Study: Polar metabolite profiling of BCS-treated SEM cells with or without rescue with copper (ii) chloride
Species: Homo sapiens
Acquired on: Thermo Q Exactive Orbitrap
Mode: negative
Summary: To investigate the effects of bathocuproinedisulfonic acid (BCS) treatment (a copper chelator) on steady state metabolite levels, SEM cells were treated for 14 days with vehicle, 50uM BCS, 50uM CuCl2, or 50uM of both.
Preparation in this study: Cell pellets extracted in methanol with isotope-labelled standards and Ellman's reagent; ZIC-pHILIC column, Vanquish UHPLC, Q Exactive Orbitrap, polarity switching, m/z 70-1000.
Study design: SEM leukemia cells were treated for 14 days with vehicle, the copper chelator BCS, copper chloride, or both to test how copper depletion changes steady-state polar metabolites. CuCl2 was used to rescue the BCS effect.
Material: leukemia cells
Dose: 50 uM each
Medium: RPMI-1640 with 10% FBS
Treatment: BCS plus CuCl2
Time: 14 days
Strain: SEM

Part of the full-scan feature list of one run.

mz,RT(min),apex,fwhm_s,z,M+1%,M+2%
363.002,10.68,2.3e6,6,1,12,-
319.012,10.71,4.6e6,7,1,8,3
163.025,10.71,4.1e6,17,1,5,-
321.064,10.71,4.1e6,6,1,10,-
115.004,10.74,6.2e6,12,1,4,-
275.022,10.74,5.0e6,8,1,8,-
133.014,10.76,9.1e7,12,1,5,1
75.009,10.76,5.4e6,20,-,-,-
229.035,10.92,2.6e6,10,1,10,2
247.046,10.94,3.2e6,9,1,9,2
75.009,10.97,5.7e6,6,-,-,-
393.012,11.02,2.8e6,15,1,13,-
424.026,11.04,6.6e6,9,1,28,-
135.030,11.04,8.3e7,16,1,0,1
207.015,11.04,2.1e7,15,1,7,2
136.033,11.04,3.8e6,15,-,-,-
423.023,11.07,4.9e7,9,-,-,-
422.027,11.07,1.2e7,10,-,-,-
261.948,11.12,7.2e6,15,1,7,9
565.049,11.14,7.6e6,10,1,18,5
263.475,11.16,5.0e6,12,2,25,-
505.988,11.17,2.5e7,12,1,12,3
527.957,11.17,9.3e6,13,1,24,15
75.009,11.24,5.4e6,20,-,-,-
105.019,11.24,3.4e6,15,1,4,-
94.981,11.34,6.8e6,18,-,-,-
118.999,11.49,1.4e7,12,1,4,1
75.009,11.49,5.2e6,50,-,-,-
149.009,11.52,6.4e6,12,1,5,-
245.030,11.54,4.1e6,14,1,9,-
88.988,11.70,4.3e6,6,-,-,-
88.988,11.77,4.0e7,6,-,-,-
88.988,11.85,7.3e7,9,1,2,1
220.940,11.85,9.0e6,10,1,4,3
210.972,11.85,6.8e6,15,-,-,-
298.917,11.85,6.7e6,6,1,8,6
148.955,11.85,2.7e6,12,-,-,-
288.950,11.94,7.1e6,18,-,-,-
96.960,12.10,2.8e6,11,-,-,-
482.961,12.18,7.2e6,14,1,12,4
191.020,12.23,4.5e7,20,1,7,1
111.009,12.23,2.5e6,17,-,-,-
173.009,12.25,2.5e6,11,1,6,-
94.981,12.33,6.8e6,37,-,-,-
197.987,12.46,5.8e7,18,1,8,4
153.997,12.46,1.4e7,20,1,6,5
481.977,12.48,2.4e6,14,1,12,-
94.981,12.79,6.3e6,12,-,-,-
255.015,12.79,2.2e6,11,1,12,2
75.009,12.94,3.9e6,5,-,-,-
252.981,12.97,4.9e6,17,1,10,5
91.022,13.09,2.5e6,96,1,2,-
94.981,13.27,6.2e6,20,-,-,-
75.009,13.42,3.5e6,6,-,-,-
75.009,13.53,3.5e6,9,-,-,-
94.981,13.55,6.5e6,6,-,-,-
94.981,13.63,6.2e6,14,-,-,-
320.063,13.91,3.0e7,10,1,13,2
302.052,13.91,1.4e7,10,1,13,2
94.981,13.91,6.3e6,6,-,-,-
75.009,13.91,3.7e6,40,-,-,-
240.051,13.91,2.6e6,10,1,11,1
94.981,14.34,6.1e6,9,-,-,-
194.906,14.36,2.9e6,58,-,-,-
75.009,14.44,3.1e6,12,-,-,-
94.981,14.51,6.1e6,9,-,-,-
173.104,14.51,5.4e6,21,1,6,-
183.113,14.54,2.2e6,21,-,-,-
172.958,15.20,2.9e6,248,-,-,-
410.960,15.46,7.3e6,17,1,17,8
94.981,15.46,6.4e6,18,-,-,-
94.981,15.58,5.5e6,6,-,-,-
94.981,15.81,5.8e6,14,-,-,-
91.022,15.91,2.2e6,46,1,3,-
94.981,16.30,5.7e6,12,-,-,-
94.981,16.65,5.7e6,11,-,-,-
94.981,16.89,5.7e6,8,-,-,-
94.981,17.09,5.4e6,8,-,-,-
94.981,17.22,5.4e6,5,-,-,-
94.981,17.37,5.6e6,11,-,-,-
94.981,17.45,5.5e6,8,-,-,-
94.981,18.35,5.6e6,30,-,-,-
94.980,18.44,5.9e6,9,-,-,-
229.935,18.47,2.7e6,25,-,-,-
335.900,18.49,2.5e6,22,-,-,-
665.780,18.49,4.8e6,18,-,-,-
294.904,18.52,5.1e7,22,-,-,-
188.939,18.52,3.9e7,26,1,2,1
122.967,18.52,3.6e7,28,1,1,1
206.950,18.52,1.9e7,26,1,3,2
140.978,18.52,1.9e7,31,-,-,-
166.957,18.52,1.0e7,29,1,3,-
930.694,18.52,5.1e6,20,-,-,-
314.900,18.52,2.6e6,19,-,-,-
228.932,18.54,1.1e8,25,-,-,-
400.868,18.54,7.1e7,20,1,5,-
334.896,18.54,6.8e7,22,-,-,-
440.861,18.54,2.8e7,20,-,-,-
347.886,18.54,2.4e7,19,-,-,-
367.882,18.54,2.2e7,19,1,5,-
506.832,18.54,1.8e7,20,1,6,3
612.800,18.54,1.6e7,18,-,-,-
546.824,18.54,8.8e6,19,1,7,-
559.816,18.54,4.4e6,16,-,-,-
632.795,18.54,3.7e6,18,-,-,-
579.812,18.54,2.7e6,16,-,-,-
184.968,18.54,1.4e7,31,1,3,-
718.764,18.54,6.6e6,19,-,-,-
685.779,18.54,4.0e6,16,1,10,-
738.760,18.54,3.1e6,18,-,-,-
96.988,18.54,3.0e6,31,-,-,-
144.975,18.54,3.0e6,32,-,-,-
162.960,18.57,1.1e8,28,1,1,-
268.924,18.57,2.7e7,22,-,-,-
312.914,18.57,1.6e7,23,-,-,-
824.729,18.57,9.3e6,20,-,-,-
771.748,18.57,2.9e6,16,1,22,-
202.953,18.57,2.9e6,25,-,-,-
791.744,18.57,2.4e6,16,-,-,-
100.985,18.59,2.0e7,34,1,1,-
204.971,18.59,2.4e6,26,-,-,-
272.922,18.61,2.5e6,26,-,-,-
94.981,18.78,5.6e6,24,-,-,-
91.022,18.91,2.3e6,26,-,-,-
244.906,18.98,2.4e6,11,1,2,7
204.913,19.01,3.3e6,12,1,3,7
220.887,19.16,5.2e6,20,1,3,2
276.854,19.16,2.2e6,20,1,3,21
72.970,19.21,3.8e6,14,-,-,-
292.828,19.21,2.2e6,19,-,-,-
116.959,19.24,1.4e7,27,1,1,8
160.949,19.24,5.1e6,27,1,2,8
198.905,19.24,2.7e6,21,1,3,14
95.986,19.24,2.3e6,18,-,-,-
154.916,19.24,2.3e6,21,-,-,-
236.861,19.26,9.7e6,19,1,3,21
94.981,19.34,5.0e6,9,-,-,-
94.981,19.60,5.0e6,20,-,-,-
